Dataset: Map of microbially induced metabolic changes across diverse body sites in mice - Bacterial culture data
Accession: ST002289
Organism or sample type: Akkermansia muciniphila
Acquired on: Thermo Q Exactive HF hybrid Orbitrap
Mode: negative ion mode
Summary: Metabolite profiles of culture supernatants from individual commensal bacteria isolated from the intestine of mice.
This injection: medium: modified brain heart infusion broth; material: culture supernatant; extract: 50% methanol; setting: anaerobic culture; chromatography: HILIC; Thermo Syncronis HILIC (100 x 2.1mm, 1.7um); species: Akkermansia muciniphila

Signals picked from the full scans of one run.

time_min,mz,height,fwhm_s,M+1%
8.04,223.083,7.5e4,3,8
8.04,431.138,5.8e4,3,15
8.04,377.084,5.3e4,4,15
8.04,430.154,5.2e4,3,14
8.04,343.197,4.9e4,3,-
8.04,385.207,4.5e4,6,20
8.04,630.296,4.0e4,2,-
8.04,271.090,3.4e4,3,-
8.04,156.027,3.3e4,4,-
8.04,559.233,3.2e4,4,24
8.04,357.213,2.7e4,4,16
8.04,193.072,2.6e4,4,-
8.04,400.090,2.6e4,4,-
8.04,315.166,2.4e4,4,-
8.04,523.087,2.4e4,4,-
8.04,471.073,1.7e4,4,-
8.04,522.291,1.3e4,4,-
8.04,469.019,1.3e4,4,-
8.04,484.275,1.3e4,9,-
8.04,349.100,1.2e4,2,-
8.04,233.969,1.1e4,4,-
8.04,72.009,1.0e4,4,-
8.04,528.152,9.9e3,3,-
8.05,327.116,6.9e4,5,11
8.05,397.218,4.8e4,3,-
8.05,718.373,3.2e4,3,37
8.05,290.087,1.8e4,11,-
8.05,286.077,1.5e4,23,-
8.05,476.150,1.3e4,3,-
8.05,401.202,1.2e4,7,-
8.05,617.274,1.1e4,4,-
8.06,278.113,3.5e4,3,-
8.06,265.093,1.4e4,4,-
8.08,292.129,6.7e4,3,-
8.08,113.989,6.2e4,3,-
8.08,262.085,6.0e4,2,-
8.08,472.239,4.9e4,3,-
8.08,227.103,3.1e4,3,-
8.08,548.245,2.4e4,3,-
8.08,303.062,1.4e4,3,-
8.08,427.218,1.2e4,5,-
8.08,350.134,1.2e4,3,-
8.08,142.981,1.2e4,23,-
8.09,250.093,6.9e4,5,-
8.09,440.249,6.6e4,4,24
8.09,360.176,3.1e4,3,-
8.09,439.218,2.9e4,4,18
8.09,454.265,2.6e4,4,18
8.09,253.079,1.5e4,3,-
8.09,292.139,1.3e4,43,-
8.10,369.212,9.5e4,4,-
8.10,267.095,5.5e4,3,-
8.10,386.153,1.8e4,5,-
8.10,159.869,1.8e4,4,-
8.10,417.233,9.4e3,4,-
8.10,335.082,9.4e3,4,-
8.11,241.079,5.2e4,3,-
8.11,447.190,5.0e4,3,-
8.11,473.223,2.2e4,4,-
8.11,688.326,1.1e4,3,-
8.11,356.142,1.1e4,10,-
8.11,320.127,1.1e4,3,-
8.11,459.244,1.0e4,5,-
8.13,237.087,9.3e4,4,10
8.13,331.107,9.3e4,13,-
8.13,349.160,1.9e4,12,-
8.13,574.253,1.5e4,3,-
8.13,508.239,1.2e4,5,-
8.13,525.229,1.0e4,3,-
8.14,326.132,6.6e4,4,17
8.14,293.113,5.2e4,3,-
8.14,174.076,4.2e4,3,-
8.14,435.198,4.2e4,2,-
8.14,198.049,4.0e4,3,-
8.14,277.085,3.9e4,4,-
8.14,505.195,3.8e4,2,-
8.14,360.187,3.3e4,2,-
8.14,406.192,2.4e4,2,-
8.14,242.125,1.9e4,3,-
8.14,364.161,1.5e4,5,-
8.14,199.037,1.5e4,3,-
8.14,704.357,1.3e4,3,-
8.15,312.116,8.2e4,5,12
8.15,309.108,3.1e4,2,22
8.15,279.097,2.7e4,3,-
8.15,386.203,1.7e4,3,-
8.15,275.069,1.3e4,3,-
8.15,306.111,1.1e4,4,-
8.17,640.328,6.3e4,3,30
8.17,187.108,5.0e4,4,-
8.17,383.203,1.1e4,4,-
8.18,216.048,6.2e4,3,-
8.18,329.181,6.2e4,3,16
8.18,388.171,5.9e4,3,16
8.18,306.093,5.4e4,32,-
8.18,267.097,4.6e4,3,13
8.18,360.176,3.6e4,3,-
8.18,348.122,2.1e4,4,-
8.18,421.181,1.9e4,4,-
8.18,240.009,1.8e4,3,-
8.18,72.009,1.3e4,3,-
8.18,385.135,1.1e4,2,-
8.18,175.060,1.0e4,30,-
8.19,258.069,4.8e4,4,-
8.19,146.923,4.0e4,75,-
8.19,187.072,2.7e4,3,-
8.19,144.027,2.7e4,3,-
8.19,575.336,1.6e4,3,-
8.19,470.260,1.4e4,3,-
8.19,112.963,1.3e4,8,-
8.19,211.033,1.3e4,3,-
8.19,457.228,1.2e4,6,-
8.19,187.996,1.2e4,3,-
8.19,160.061,1.1e4,5,-
8.20,315.166,9.1e4,4,15
8.20,113.035,8.9e4,5,-
8.20,145.061,5.7e4,3,-
8.20,114.019,4.9e4,4,-
8.20,230.113,3.8e4,3,-
8.20,359.192,1.4e4,5,-
8.20,445.228,9.4e3,17,-
8.22,227.064,9.1e4,3,-
8.22,196.072,8.8e4,3,-
8.22,374.155,6.5e4,4,-
8.22,256.129,6.5e4,3,-
8.22,560.237,5.9e4,3,-
8.22,355.197,5.9e4,3,16
8.22,375.187,2.6e4,6,-
8.22,248.959,1.9e4,8,-
8.22,182.056,1.6e4,3,-
8.22,273.108,1.2e4,3,-
8.22,343.124,1.1e4,3,-
8.23,271.090,6.6e4,3,-
8.23,594.250,2.8e4,4,-
8.23,704.305,2.4e4,5,34
8.23,379.170,2.2e4,5,-
8.23,435.186,1.6e4,6,21
8.23,494.221,1.5e4,4,-
8.23,262.085,1.4e4,2,-
8.23,337.150,1.0e4,3,-
8.24,412.218,3.5e4,7,24
8.24,369.137,2.2e4,3,-
8.25,302.134,7.5e4,5,12
8.25,318.165,6.0e4,3,-
8.25,388.171,4.2e4,4,-
8.25,389.202,2.3e4,4,-
8.25,502.773,1.7e4,3,-
8.25,498.255,1.6e4,3,-
8.25,372.187,1.5e4,3,-
8.25,224.103,1.4e4,4,-
8.25,642.321,1.4e4,3,-
8.25,740.321,1.3e4,4,-
8.25,458.224,1.1e4,4,-
8.27,346.160,6.9e4,8,15
8.27,477.281,2.1e4,4,31
8.27,114.055,1.5e4,3,-
8.27,420.197,1.1e4,5,-
8.28,323.027,5.4e4,4,-
8.28,134.865,5.1e4,5,-
8.28,332.145,4.6e4,6,11
8.28,331.161,3.4e4,6,17
8.28,390.868,3.3e4,10,-
8.28,484.239,3.2e4,6,22
8.28,171.077,2.2e4,3,-
8.28,167.996,1.3e4,4,-
8.28,663.299,1.1e4,6,-
8.28,224.077,1.0e4,8,-
8.28,510.216,9.6e3,5,-
8.29,170.870,8.5e4,4,-
8.29,134.864,7.9e4,5,-
8.29,180.899,5.8e4,4,-
8.29,146.923,5.7e4,140,-
8.29,116.920,5.4e4,7,-
8.29,136.862,3.5e4,5,-
8.29,569.292,3.5e4,3,-
8.29,336.857,2.8e4,4,-
8.29,511.265,2.6e4,3,-
8.29,263.069,2.5e4,4,-
8.29,549.165,1.6e4,5,-
8.29,145.941,1.3e4,33,-
8.30,559.271,8.8e4,3,-
8.30,257.074,5.3e4,3,-
8.30,232.931,2.4e4,11,18
8.30,380.229,2.4e4,6,23
8.30,406.181,1.9e4,4,-
8.30,399.271,1.4e4,3,-
8.30,573.265,1.1e4,7,-
8.32,344.038,9.4e4,3,-
8.32,374.155,8.7e4,4,15
8.32,301.150,5.9e4,3,-
8.32,514.249,3.5e4,3,-
8.32,236.014,3.2e4,3,-
8.32,560.255,2.8e4,6,22
8.32,84.009,2.5e4,16,-
8.32,216.098,2.5e4,2,-
8.32,296.064,2.2e4,15,-
8.32,147.042,2.0e4,3,-
8.32,245.970,1.9e4,2,-
8.32,165.018,1.8e4,4,-
8.32,405.197,1.6e4,4,-
